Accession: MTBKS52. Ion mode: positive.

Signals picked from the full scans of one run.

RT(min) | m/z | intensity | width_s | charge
17.48 | 1178.753 | 4.1e1 | 8 | -
17.48 | 429.310 | 3.0e1 | 3 | -
17.49 | 129.989 | 5.1e1 | 11 | -
17.50 | 645.579 | 9.0e1 | 5 | -
17.50 | 482.464 | 7.2e1 | 5 | -
17.50 | 870.796 | 4.2e1 | 6 | -
17.50 | 1246.725 | 3.1e1 | 5 | -
17.51 | 671.602 | 6.9e1 | 5 | -
17.51 | 469.916 | 6.8e1 | 5 | -
17.51 | 877.838 | 5.5e1 | 5 | -
17.51 | 486.463 | 3.3e1 | 4 | -
17.51 | 762.735 | 3.0e1 | 4 | -
17.52 | 700.675 | 9.0e1 | 5 | -
17.52 | 653.649 | 8.2e1 | 6 | -
17.52 | 484.488 | 6.0e1 | 3 | -
17.52 | 507.471 | 5.3e1 | 4 | -
17.52 | 760.744 | 4.4e1 | 7 | -
17.53 | 523.502 | 6.8e1 | 5 | -
17.54 | 703.671 | 6.3e1 | 5 | -
17.54 | 687.632 | 5.7e1 | 9 | -
17.54 | 443.319 | 5.5e1 | 5 | -
17.55 | 520.479 | 9.2e1 | 6 | -
17.55 | 558.500 | 8.6e1 | 5 | -
17.55 | 700.663 | 7.8e1 | 4 | -
17.55 | 494.464 | 6.5e1 | 4 | -
17.55 | 544.478 | 5.9e1 | 6 | -
17.55 | 537.891 | 5.1e1 | 4 | -
17.55 | 102.090 | 3.3e1 | 3 | -
17.56 | 656.598 | 8.8e1 | 5 | -
17.56 | 714.682 | 7.4e1 | 4 | -
17.57 | 523.492 | 6.9e1 | 5 | -
17.57 | 545.478 | 5.3e1 | 7 | -
17.58 | 469.924 | 8.9e1 | 7 | -
17.59 | 809.838 | 6.7e1 | 6 | -
17.59 | 673.872 | 6.1e1 | 4 | -
17.59 | 146.984 | 2.8e1 | 5 | -
17.61 | 103.960 | 1.8e1 | 3 | -
17.61 | 625.609 | 8.7e1 | 5 | -
17.61 | 520.474 | 6.1e1 | 5 | -
17.61 | 516.442 | 4.9e1 | 4 | -
17.63 | 663.633 | 8.1e1 | 3 | -
17.63 | 1142.737 | 3.3e1 | 4 | -
17.66 | 469.929 | 7.7e1 | 5 | -
17.66 | 643.569 | 6.3e1 | 4 | -
17.66 | 525.517 | 5.4e1 | 3 | -
17.66 | 1421.715 | 4.1e1 | 5 | -
17.66 | 510.496 | 6.9e1 | 5 | -
17.67 | 945.843 | 7.9e1 | 10 | -
17.67 | 604.862 | 3.1e1 | 5 | -
17.67 | 1552.648 | 2.5e1 | 4 | -
17.68 | 802.795 | 6.7e1 | 4 | -
17.68 | 537.508 | 6.6e1 | 6 | -
17.68 | 975.772 | 5.6e1 | 4 | -
17.68 | 983.783 | 3.2e1 | 4 | -
17.70 | 563.530 | 8.4e1 | 5 | -
17.70 | 584.597 | 8.0e1 | 4 | -
17.70 | 1654.604 | 7.9e1 | 4 | -
17.70 | 1058.756 | 4.7e1 | 3 | -
17.71 | 572.515 | 8.0e1 | 4 | -
17.71 | 975.797 | 6.6e1 | 3 | -
17.72 | 670.612 | 6.1e1 | 4 | -
17.72 | 735.758 | 3.4e1 | 5 | -
17.72 | 519.459 | 4.1e1 | 4 | -
17.73 | 242.924 | 4.9e1 | 4 | -
17.74 | 482.454 | 5.0e1 | 4 | -
17.74 | 529.416 | 3.3e1 | 5 | -
17.75 | 1013.845 | 7.4e1 | 4 | -
17.75 | 525.505 | 6.9e1 | 3 | -
17.75 | 510.485 | 5.5e1 | 5 | -
17.75 | 657.592 | 5.2e1 | 8 | -
17.76 | 573.488 | 5.9e1 | 6 | -
17.76 | 146.975 | 3.5e1 | 4 | -
17.77 | 678.652 | 8.5e1 | 6 | -
17.77 | 512.512 | 6.7e1 | 4 | -
17.77 | 714.688 | 5.2e1 | 6 | -
17.78 | 522.489 | 9.1e1 | 8 | -
17.78 | 577.530 | 8.3e1 | 5 | -
17.78 | 547.470 | 5.4e1 | 4 | -
17.79 | 645.584 | 7.1e1 | 3 | -
17.79 | 681.694 | 5.4e1 | 5 | -
17.82 | 103.955 | 6.6e1 | 4 | -
17.84 | 169.976 | 8.3e1 | 3 | -
17.85 | 157.999 | 5.5e1 | 3 | -
17.86 | 109.021 | 4.5e1 | 4 | -
17.92 | 139.967 | 8.4e1 | 8 | -
17.92 | 140.951 | 2.5e1 | 4 | -
17.93 | 451.780 | 4.1e1 | 5 | -
17.94 | 420.817 | 1.4e1 | 3 | -
17.94 | 486.785 | 4.3e1 | 6 | -
17.94 | 410.799 | 3.5e1 | 4 | -
17.94 | 131.984 | 1.8e1 | 6 | -
17.94 | 525.723 | 1.3e1 | 6 | -
17.95 | 310.850 | 6.3e1 | 5 | -
17.95 | 499.738 | 1.6e1 | 3 | -
17.95 | 125.969 | 1.2e1 | 8 | -
17.96 | 246.411 | 3.0e1 | 4 | -
17.97 | 335.878 | 2.4e1 | 6 | -
17.97 | 174.461 | 2.1e1 | 4 | -
17.98 | 112.016 | 6.9e1 | 6 | -
17.98 | 270.399 | 2.0e1 | 4 | -
